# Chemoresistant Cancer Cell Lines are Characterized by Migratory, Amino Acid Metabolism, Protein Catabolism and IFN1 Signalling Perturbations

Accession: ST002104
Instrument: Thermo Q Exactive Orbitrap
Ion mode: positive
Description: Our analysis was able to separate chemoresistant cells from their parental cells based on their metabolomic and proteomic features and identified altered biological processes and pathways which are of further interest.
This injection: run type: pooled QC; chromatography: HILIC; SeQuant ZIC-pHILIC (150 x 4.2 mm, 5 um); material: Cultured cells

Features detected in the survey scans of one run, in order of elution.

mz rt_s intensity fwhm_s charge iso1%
915.7946 960 3.2e6 24 1 20
1074.7399 960 2.7e6 25 - -
885.7964 960 2.3e6 29 - -
128.9350 960 2.1e6 6 - -
1242.7068 960 1.9e6 26 - -
528.8881 960 1.6e6 34 - -
1231.7153 960 1.5e6 11 - -
1147.7296 960 1.5e6 22 - -
947.7967 960 1.3e6 33 - -
843.3029 960 1.3e6 19 2 56
801.3127 960 1.3e6 21 - -
298.9225 960 1.2e6 35 - -
128.9746 960 9.9e5 7 - -
466.8876 960 9.2e5 31 - -
1137.2390 960 8.2e5 12 - -
812.3052 960 7.7e5 16 - -
152.9485 961 3.7e6 34 - -
948.7763 961 1.2e6 14 - -
790.3222 961 1.2e6 23 - -
1011.2682 961 1.1e6 17 - -
144.9932 961 9.3e5 19 - -
1063.7489 962 2.2e6 11 - -
559.8568 962 1.1e6 25 - -
747.8301 963 4.7e6 25 - -
614.8105 963 3.2e6 27 - -
636.7910 963 2.1e6 31 - -
937.7764 963 2.0e6 21 - -
169.9495 963 1.4e6 45 - -
550.8703 963 1.1e6 44 - -
487.8692 963 1.1e6 34 - -
844.7742 963 1.1e6 27 - -
675.3393 963 9.3e5 29 - -
958.2870 963 8.0e5 24 - -
488.8701 963 7.6e5 40 - -
530.8281 964 3.0e6 31 - -
717.8330 964 2.4e6 34 - -
863.8154 964 1.5e6 30 - -
959.7554 964 9.4e5 5 - -
927.7869 964 7.8e5 20 - -
758.8199 965 4.4e6 27 - -
789.8206 965 3.3e6 28 1 25
643.8378 965 1.7e6 15 - -
601.8479 965 1.5e6 24 - -
88.9786 965 9.8e5 5 - -
832.3141 965 9.7e5 24 - -
1001.7466 965 7.9e5 14 - -
1105.7392 966 1.9e6 24 - -
590.8571 966 1.5e6 20 - -
864.7884 966 1.3e6 18 - -
749.8007 966 8.9e5 13 - -
209.9725 966 8.7e5 38 - -
1053.2583 966 8.7e5 6 - -
373.7335 966 8.5e5 42 - -
563.8924 967 1.5e6 47 - -
621.8555 968 2.6e6 21 - -
571.8510 968 1.2e6 27 1 41
276.9147 968 9.5e5 29 - -
128.9366 969 2.3e6 5 - -
144.9621 969 1.1e6 14 - -
1138.7412 969 9.3e5 27 - -
664.3494 969 9.3e5 25 - -
128.9703 971 2.8e6 7 - -
128.9345 971 2.1e6 6 - -
128.9400 971 1.6e6 13 - -
145.0019 971 1.4e6 7 - -
734.8184 971 1.2e6 15 - -
128.9150 971 1.1e6 13 - -
871.7810 971 9.0e5 14 - -
354.8761 972 2.3e6 18 - -
858.7689 972 2.1e6 14 - -
902.7817 972 9.9e5 16 - -
703.4987 972 8.7e5 57 - -
668.8238 973 4.6e6 15 - -
584.8416 973 4.0e6 16 - -
562.8597 973 3.5e6 14 - -
416.8769 973 3.5e6 16 - -
690.8050 973 3.0e6 16 - -
836.7875 973 2.9e6 15 - -
204.9225 973 2.8e6 16 - -
606.8242 973 2.0e6 19 - -
478.8773 973 1.9e6 14 - -
774.7862 973 1.9e6 16 - -
164.0740 973 1.8e6 15 - -
394.8948 973 1.6e6 16 - -
942.7515 973 1.5e6 13 - -
310.8867 973 1.4e6 13 - -
692.8240 973 1.1e6 13 - -
944.7696 973 1.0e6 8 - -
129.6983 973 1.0e6 6 - -
1110.7150 973 8.8e5 11 - -
650.7866 973 8.7e5 10 - -
266.8968 974 5.4e6 16 - -
332.8941 974 2.6e6 18 - -
460.8409 974 2.1e6 17 - -
398.8401 974 1.8e6 13 - -
1004.7503 974 1.5e6 15 - -
1088.7373 974 1.4e6 15 - -
482.8229 974 1.3e6 15 - -
376.8585 974 1.2e6 18 - -
787.7989 974 9.3e5 16 - -
745.8079 974 9.1e5 10 - -
829.7901 974 8.9e5 8 - -
618.0727 974 8.6e5 7 - -
955.7617 974 7.7e5 8 - -
500.8596 975 3.7e6 18 - -
332.8688 975 2.9e6 17 - -
522.8417 975 2.4e6 15 - -
438.8594 975 2.2e6 15 - -
544.8238 975 1.7e6 12 - -
920.7687 975 1.2e6 16 - -
1026.7323 975 9.5e5 15 - -
262.9068 975 8.8e5 10 - -
860.7874 975 8.0e5 14 - -
1256.6988 975 7.6e5 16 - -
416.8509 975 7.6e5 15 - -
310.9127 976 2.6e6 15 - -
248.9123 976 2.3e6 19 - -
1172.7155 976 1.3e6 17 - -
650.8348 976 8.4e5 15 - -
922.2144 976 8.3e5 6 - -
284.8890 976 8.1e5 10 - -
752.8052 977 3.0e6 14 - -
776.8072 977 1.4e6 13 - -
723.8261 977 8.6e5 12 - -
646.8417 977 8.2e5 12 - -
703.8164 977 7.6e5 14 - -
270.8942 978 3.5e6 17 - -
170.0873 978 1.1e6 9 - -
306.8710 978 9.3e5 11 - -
818.8014 978 8.7e5 17 - -
144.9666 978 8.4e5 11 - -
144.9612 979 1.1e6 9 - -
318.9389 979 8.4e5 13 - -
628.8053 980 1.0e6 13 - -
620.8186 980 8.3e5 5 - -
212.9747 981 1.0e6 10 - -
190.9928 981 1.0e6 11 - -
144.9978 983 8.4e5 5 - -
352.2533 984 2.3e6 50 2 22
145.0052 985 7.9e5 5 - -
128.9337 988 9.1e5 4 - -
100.1122 988 8.4e5 31 - -
259.0250 989 2.8e6 42 - -
128.9700 989 1.5e6 5 - -
145.0013 989 1.3e6 5 - -
144.9667 989 1.1e6 4 - -
261.0233 989 1.3e6 28 - -
128.9437 990 1.4e6 9 - -
144.9622 992 1.2e6 12 - -
464.3350 993 8.6e5 15 2 56
145.0048 994 1.0e6 21 - -
128.9721 994 7.8e5 11 - -
372.0106 995 1.5e6 226 - -
128.9438 995 1.1e6 13 - -
706.0820 995 8.6e5 18 - -
144.9978 996 1.3e6 29 - -
128.9667 996 1.2e6 14 - -
200.9748 997 4.1e6 11 - -
203.0527 997 1.3e6 15 - -
536.9051 997 9.7e5 9 - -
452.9217 997 8.8e5 13 - -
390.9214 997 7.8e5 12 - -
306.9388 998 2.9e6 10 - -
611.0256 998 2.3e6 16 - -
178.9928 999 5.0e6 11 - -
240.9671 999 3.2e6 10 - -
633.0079 999 1.8e6 14 1 25
412.9029 999 8.0e5 7 - -
304.1616 999 7.7e5 9 - -
346.9314 999 8.7e5 13 - -
918.2169 1000 8.6e5 7 - -
589.0444 1001 3.0e6 13 1 22
654.9892 1001 8.9e5 8 - -
395.2153 1002 2.0e6 62 - -
584.0889 1003 2.8e6 14 1 19
110.0714 1003 1.5e6 97 - -
232.1404 1003 1.0e6 16 - -
841.6953 1003 9.8e5 10 - -
291.1301 1003 7.8e5 13 - -
617.8221 1005 7.7e5 5 - -
842.0286 1007 9.2e5 7 - -
137.0523 1007 7.9e5 17 - -
843.5319 1009 1.1e6 5 - -
617.9471 1010 1.2e6 7 - -
218.1249 1010 1.2e6 14 - -
618.0729 1010 9.9e5 5 - -
529.9857 1012 1.7e6 18 - -
289.0203 1013 1.0e6 12 - -
267.0385 1014 1.9e6 11 - -
137.0885 1014 1.0e6 7 - -
245.0565 1015 3.4e6 13 - -
284.9881 1015 8.2e5 12 - -
777.2612 1016 7.7e5 9 - -
508.0033 1020 2.9e6 52 - -
191.0665 1021 1.0e6 14 - -
283.0187 1021 8.3e5 10 - -
145.0014 1022 1.5e6 7 - -
137.0887 1022 1.5e6 5 - -
112.0870 1022 1.4e6 242 - -
144.9668 1022 1.1e6 21 - -
